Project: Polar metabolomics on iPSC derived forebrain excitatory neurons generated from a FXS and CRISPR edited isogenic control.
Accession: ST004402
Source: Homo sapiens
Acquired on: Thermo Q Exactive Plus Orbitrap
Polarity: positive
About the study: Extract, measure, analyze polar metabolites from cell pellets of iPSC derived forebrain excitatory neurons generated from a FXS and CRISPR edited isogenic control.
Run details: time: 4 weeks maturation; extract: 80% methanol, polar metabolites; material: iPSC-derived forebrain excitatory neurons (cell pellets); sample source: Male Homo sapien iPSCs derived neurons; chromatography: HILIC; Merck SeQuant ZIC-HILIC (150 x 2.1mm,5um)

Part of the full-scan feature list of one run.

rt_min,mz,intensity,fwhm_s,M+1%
5.11,142.098,7.1e4,26,-
5.11,75.056,6.9e4,26,-
5.11,138.091,6.3e4,25,-
5.11,111.067,6.1e4,23,-
5.11,209.103,5.6e4,22,-
5.14,139.098,3.0e5,17,-
5.14,294.155,2.2e5,27,-
5.14,177.077,6.2e4,25,-
5.14,132.056,5.3e4,25,-
5.14,162.091,4.6e4,9,-
5.16,330.059,4.7e5,19,14
5.16,304.212,1.7e5,17,-
5.16,253.121,1.1e5,14,-
5.16,135.067,7.3e4,30,-
5.16,167.118,5.6e4,23,-
5.16,160.076,4.7e4,20,-
5.16,108.056,4.7e4,22,-
5.16,147.055,4.6e4,20,-
5.16,176.107,3.9e4,13,-
5.19,122.097,1.4e5,85,-
5.19,169.108,7.3e4,25,-
5.19,222.087,5.7e4,12,-
5.19,245.136,5.6e4,17,-
5.19,109.101,4.4e4,14,-
5.21,161.096,1.1e5,32,-
5.21,405.199,9.7e4,26,-
5.21,335.157,4.1e4,20,-
5.23,250.043,8.9e4,10,-
5.23,175.002,8.8e4,16,-
5.23,284.197,7.4e4,25,-
5.23,446.168,7.0e4,16,-
5.23,231.134,4.1e4,20,-
5.23,71.061,3.3e4,16,-
5.23,159.092,2.9e4,10,-
5.26,118.082,1.0e5,25,-
5.26,135.080,3.0e4,6,-
5.28,277.199,2.2e5,39,-
5.28,169.097,1.1e5,39,-
5.28,222.112,8.5e4,19,-
5.28,212.033,8.0e4,13,-
5.28,244.118,7.4e4,23,-
5.28,140.107,4.2e4,12,-
5.28,73.085,4.2e4,12,-
5.28,123.081,3.9e4,15,-
5.28,156.138,3.7e4,7,-
5.31,128.954,4.2e5,15,-
5.31,117.139,3.1e5,16,-
5.31,112.051,2.6e5,23,-
5.31,139.018,2.4e5,37,-
5.31,182.104,5.2e4,12,-
5.31,112.112,5.1e4,16,-
5.31,393.297,4.8e4,19,-
5.31,184.108,4.0e4,17,-
5.31,173.082,4.0e4,17,-
5.31,222.098,3.8e4,13,-
5.31,228.196,3.7e4,10,-
5.31,166.975,3.6e4,7,-
5.31,203.184,3.3e4,13,-
5.33,158.986,7.2e4,17,-
5.33,226.107,4.2e4,15,-
5.36,217.097,3.3e5,16,-
5.36,262.165,1.4e5,17,-
5.36,118.090,9.1e4,22,-
5.36,153.077,8.0e4,17,-
5.36,171.092,7.0e4,12,-
5.36,144.927,6.6e4,19,-
5.36,84.056,5.5e4,30,-
5.36,102.055,4.9e4,22,-
5.36,164.930,4.5e4,17,-
5.36,203.223,4.4e4,13,-
5.36,227.103,4.3e4,13,-
5.36,246.134,4.1e4,16,-
5.36,172.169,3.8e4,13,-
5.38,120.102,4.7e5,45,-
5.38,111.056,4.2e5,188,-
5.38,144.982,3.6e5,58,-
5.38,169.076,2.9e5,17,-
5.38,85.077,2.0e5,35,-
5.38,98.060,1.7e5,211,-
5.38,176.066,1.3e5,12,-
5.38,132.096,8.4e4,7,-
5.38,114.128,7.5e4,26,-
5.38,217.154,6.6e4,16,-
5.38,103.087,6.0e4,23,-
5.38,157.988,6.0e4,17,-
5.38,183.149,5.6e4,25,-
5.38,133.076,5.6e4,17,-
5.38,223.154,5.2e4,23,-
5.38,201.160,4.8e4,15,-
5.38,116.082,4.6e4,12,-
5.38,238.143,4.3e4,20,-
5.40,174.076,3.9e5,17,-
5.40,209.092,8.9e4,13,-
5.40,319.054,8.8e4,10,-
5.40,234.185,6.4e4,26,-
5.40,185.128,5.1e4,20,-
5.40,141.983,3.3e4,12,-
5.43,118.091,1.4e5,22,-
5.43,228.098,1.3e5,14,-
5.43,428.275,7.6e4,19,-
5.43,170.118,6.8e4,14,-
5.43,224.114,4.7e4,22,-
5.43,82.066,4.3e4,10,-
5.43,134.118,4.1e4,22,-
5.45,130.050,1.9e5,17,-
5.45,159.113,1.9e5,189,-
5.45,107.967,1.6e5,10,-
5.45,132.107,1.6e5,10,-
5.45,313.176,1.3e5,49,-
5.45,146.060,1.1e5,12,-
5.45,173.128,1.1e5,12,-
5.45,210.124,4.5e4,7,-
5.48,221.092,1.2e5,9,-
5.48,126.055,1.1e5,30,-
5.48,370.233,1.0e5,7,-
5.48,177.113,8.3e4,32,-
5.48,232.108,5.6e4,9,-
5.48,96.081,5.2e4,23,-
5.48,164.107,4.5e4,16,-
5.50,146.081,1.2e5,17,-
5.52,472.176,3.7e5,7,-
5.52,169.072,1.8e5,11,-
5.52,148.097,1.6e5,36,-
5.52,267.134,1.5e5,13,-
5.52,99.075,7.7e4,20,-
5.52,137.071,7.5e4,27,-
5.52,113.082,5.9e4,17,-
5.55,759.266,3.6e5,10,-
5.55,327.206,2.5e5,9,-
5.55,168.077,2.1e5,17,-
5.55,156.991,1.4e5,134,-
5.55,194.048,1.2e5,7,-
5.57,152.078,9.4e4,7,-
5.60,138.066,3.4e5,32,-
5.60,82.052,2.8e5,6,-
5.60,84.081,2.1e5,40,-
5.60,150.103,1.8e5,9,-
5.62,342.169,2.1e5,36,-
5.62,119.086,1.3e5,22,-
5.64,134.071,3.8e5,20,-
5.64,81.045,3.7e5,13,-
5.64,139.050,1.6e5,14,-
5.67,111.069,3.4e5,21,-
5.67,154.097,2.5e5,39,-
5.67,153.089,2.0e5,10,-
5.67,717.300,2.0e5,18,-
5.69,239.226,4.1e5,20,-
5.69,132.095,3.4e5,16,-
5.69,216.086,3.4e5,21,-
5.69,312.195,2.7e5,21,-
5.69,236.043,2.6e5,26,-
5.69,167.090,1.2e5,10,-
5.71,99.091,3.6e5,14,-
5.71,82.052,2.2e5,18,-
5.74,279.059,3.8e5,18,-
5.74,127.123,3.3e5,16,-
5.74,315.017,3.2e5,8,-
5.74,197.997,3.1e5,21,-
5.74,409.211,2.9e5,21,-
5.74,115.076,2.8e5,16,-
5.74,278.065,2.7e5,30,-
5.74,85.029,1.9e5,21,-
5.74,438.194,1.7e5,10,-
5.76,173.128,4.2e5,23,-
5.76,953.401,3.2e5,17,64
5.76,155.118,2.3e5,34,-
5.76,182.085,2.2e5,31,-
5.76,771.221,2.2e5,13,-
5.76,242.098,2.0e5,16,-
5.76,198.175,2.0e5,13,-
5.78,132.110,3.3e5,7,-
5.78,235.075,2.9e5,27,-
5.78,221.095,1.8e5,10,-
5.81,238.986,4.4e5,18,-
5.81,141.066,1.9e5,49,-
5.81,81.920,1.1e5,10,-
5.83,297.159,4.7e5,21,-
5.83,80.050,4.7e5,17,-
5.83,133.099,4.4e5,16,-
5.83,106.087,4.1e5,23,-
5.83,79.042,3.4e5,17,-
5.83,239.079,3.3e5,9,-
5.83,152.037,2.9e5,17,-
5.83,535.120,2.7e5,27,-
5.83,222.116,2.5e5,24,-
5.83,734.276,2.1e5,10,-
5.83,136.022,1.7e5,27,-
5.83,734.568,1.3e5,20,-
5.83,200.164,1.2e5,19,-
5.86,151.062,4.2e5,6,-
5.86,239.068,4.2e5,7,-
5.86,534.123,3.2e5,27,-
5.86,678.290,1.5e5,10,-
5.88,515.161,3.4e5,27,-
5.88,406.167,2.3e5,16,-
5.88,184.073,1.8e5,36,-
5.88,514.312,1.5e5,10,-
5.88,127.073,1.5e5,16,-
5.88,213.123,1.4e5,62,-
5.90,100.076,1.3e5,56,-
5.93,753.250,4.0e5,11,-
5.93,132.081,3.7e5,7,-
5.93,237.091,2.3e5,19,-
5.93,236.083,2.1e5,16,-
5.93,74.061,2.1e5,49,-
5.93,132.089,1.7e5,14,-
5.93,168.077,8.7e4,53,-
5.95,327.206,1.9e5,14,-
5.95,188.061,1.5e5,10,-
5.95,141.102,1.3e5,46,-
5.95,160.076,1.1e5,14,-
5.95,299.163,1.1e5,9,-
5.95,775.234,9.9e4,6,-
5.95,157.134,9.0e4,27,-
5.95,151.058,8.3e4,9,-
5.97,710.274,3.4e5,9,-
5.97,120.066,2.5e5,13,-
5.97,102.055,2.4e5,16,-
5.97,781.248,1.9e5,9,-
5.97,189.067,1.4e5,13,-
5.97,84.045,1.1e5,13,-
5.97,656.211,9.4e4,10,-
5.97,151.087,8.9e4,48,-
5.97,117.057,6.6e4,13,-
6.00,144.102,4.5e5,59,-
6.00,132.081,4.4e5,10,-
6.00,521.169,3.0e5,9,-
6.00,302.114,2.3e5,30,-
6.00,189.087,1.7e5,13,-
6.00,143.082,1.6e5,53,-
6.00,163.098,1.6e5,46,-
6.00,87.027,1.5e5,17,-
6.00,99.092,1.5e5,26,-
6.00,212.084,1.4e5,20,-
6.00,129.066,1.3e5,51,-
6.00,158.118,1.2e5,22,-
6.00,732.255,1.1e5,7,-
6.00,164.092,1.0e5,10,-
6.00,174.113,8.4e4,9,-
6.00,137.107,8.0e4,26,-
6.00,143.118,7.9e4,42,-
6.00,166.053,6.3e4,13,-
6.00,98.097,5.2e4,35,-
6.02,248.149,4.5e5,14,-
6.02,280.139,3.0e5,21,-
6.02,170.060,2.5e5,14,-
6.02,262.128,1.3e5,11,-
6.02,543.150,1.2e5,14,-
6.02,118.082,1.2e5,9,-
6.02,284.207,1.0e5,6,-
6.02,206.094,9.7e4,13,-
6.02,678.192,8.8e4,12,-
6.02,201.087,8.4e4,14,-
6.02,291.069,6.9e4,22,-
6.02,113.091,3.8e4,10,-
6.05,190.107,3.7e5,61,-
6.05,227.079,1.9e5,9,-
6.05,494.158,1.9e5,9,-
6.05,130.065,1.8e5,20,-
6.05,130.050,1.5e5,27,-
6.05,215.094,8.4e4,9,-
6.05,163.112,8.4e4,46,-
6.05,143.073,7.6e4,10,-
6.05,217.061,4.9e4,10,-
6.05,423.183,4.3e4,16,-
6.07,186.076,1.6e5,19,-
6.07,241.154,1.5e5,59,-
6.07,151.098,1.5e5,50,-
6.07,175.087,1.5e5,28,-
6.07,223.075,1.4e5,16,-
6.07,212.105,1.3e5,30,-
6.07,116.107,8.2e4,36,-
6.07,103.087,7.0e4,49,-
6.07,97.040,6.9e4,32,-
6.07,191.081,6.1e4,23,-
6.07,183.149,5.1e4,38,-
6.07,216.124,4.9e4,7,-
6.07,236.164,4.2e4,38,-
6.07,161.092,3.9e4,14,-
6.09,72.081,3.8e5,16,-
6.09,129.102,3.4e5,37,-
6.09,157.076,2.8e5,20,-
6.09,183.092,2.5e5,33,-
6.09,109.076,2.5e5,68,-
6.09,145.134,2.4e5,45,-
6.09,206.025,1.9e5,37,-
6.09,137.082,1.6e5,51,-
6.09,148.087,1.1e5,43,-
6.09,192.024,1.0e5,16,-
6.09,135.092,9.9e4,43,-
6.09,212.128,7.9e4,16,-
6.09,110.060,7.9e4,42,-
6.09,203.082,7.6e4,12,-
6.09,221.092,7.4e4,20,-
6.09,179.154,7.1e4,36,-
6.09,204.066,6.8e4,30,-
6.09,261.031,6.7e4,14,-
6.09,428.275,6.2e4,32,-
6.09,177.113,5.6e4,39,-
6.09,150.128,4.1e4,28,-
6.12,249.061,3.3e5,14,-
6.12,144.066,2.0e5,26,-
6.12,216.066,9.8e4,41,-
6.12,148.043,9.6e4,16,-
6.12,165.077,5.7e4,43,-
6.12,171.092,5.1e4,9,-
6.14,462.076,1.5e5,17,-
6.14,168.150,1.5e5,42,-
6.14,153.102,1.3e5,59,-
6.14,173.071,1.3e5,25,-
6.14,210.112,8.2e4,45,-
6.14,167.090,6.4e4,23,-
6.14,100.051,6.1e4,36,-
6.14,206.117,4.5e4,12,-
6.14,177.139,3.9e4,19,-
6.14,185.107,3.4e4,13,-
6.17,440.094,3.5e5,17,-
6.17,193.095,8.4e4,13,-
6.17,215.081,6.5e4,30,-
6.17,222.098,5.9e4,29,-
6.17,651.181,5.3e4,10,-
6.17,218.103,5.2e4,19,-
6.17,496.089,4.5e4,13,-
6.17,186.160,3.3e4,10,-
6.17,244.118,3.2e4,12,-
6.19,134.118,1.4e5,29,-
6.19,117.103,1.1e5,53,-
6.19,157.989,8.4e4,25,-
6.19,446.168,4.3e4,22,-
6.21,266.074,1.7e5,16,-
6.21,207.101,1.6e5,22,-
6.21,121.040,1.4e5,16,-
6.21,222.112,9.5e4,28,-
6.21,145.076,9.4e4,23,-
6.21,122.081,8.4e4,36,-
6.21,149.071,5.3e4,33,-
6.21,477.163,3.9e4,9,-
6.21,194.129,3.6e4,19,-
6.21,210.197,3.5e4,13,-
6.21,149.060,3.2e4,15,-
6.24,139.018,3.5e5,29,-
6.24,112.051,3.3e5,17,-
6.24,158.154,1.5e5,59,-
6.24,138.055,1.3e5,23,-
6.24,87.056,1.1e5,51,-
6.24,150.103,7.2e4,45,-
6.24,194.103,7.0e4,15,-
6.24,244.092,6.8e4,13,-
6.24,196.133,5.2e4,10,-
6.24,131.082,5.1e4,33,-
6.24,154.123,5.0e4,30,-
6.24,203.121,3.8e4,9,-
6.24,226.107,3.6e4,15,-
6.24,484.058,3.4e4,9,-
6.26,123.040,4.6e5,35,-
6.26,144.982,4.4e5,56,-
6.26,169.076,3.9e5,33,-
6.26,85.077,1.6e5,50,-
6.26,133.076,1.1e5,33,-
6.26,199.086,1.0e5,41,-
6.26,244.079,9.8e4,33,-
6.26,167.093,7.4e4,42,-
6.26,112.112,4.9e4,29,-
6.26,172.112,4.7e4,23,-
6.26,104.110,4.4e4,19,-
6.26,227.103,3.4e4,16,-
6.26,199.015,3.2e4,15,-
6.29,145.097,1.5e5,51,-
6.29,176.092,7.2e4,26,-
6.29,108.069,5.8e4,30,-
6.29,171.055,3.0e4,13,-
6.31,154.086,6.7e4,26,-
6.31,244.059,5.4e4,16,-
6.31,309.052,3.9e4,25,-
6.31,96.958,3.4e4,17,-
6.31,163.075,3.3e4,13,-
6.31,207.112,3.0e4,13,-
6.34,231.097,4.3e5,17,12
6.34,162.112,2.9e5,20,-
6.34,228.086,1.6e5,33,-
6.34,150.077,1.5e5,20,-
6.34,160.060,1.4e5,17,-
6.34,220.133,1.2e5,51,-
6.34,125.038,8.1e4,35,-
6.34,170.096,7.9e4,51,-
6.34,137.059,6.6e4,33,-
6.34,98.080,6.1e4,26,-
6.34,75.056,5.8e4,17,-
6.34,72.045,5.4e4,41,-
6.34,166.975,5.2e4,20,-
6.34,162.929,4.7e4,12,-
6.34,144.113,4.5e4,22,-
6.34,130.098,4.4e4,20,-
6.34,393.297,3.9e4,13,-
6.34,136.950,3.7e4,13,-
6.34,181.097,3.6e4,23,-
6.34,197.129,3.5e4,15,-
6.34,177.102,3.4e4,10,-
6.36,147.076,1.1e5,19,-
6.36,124.041,6.8e4,39,-
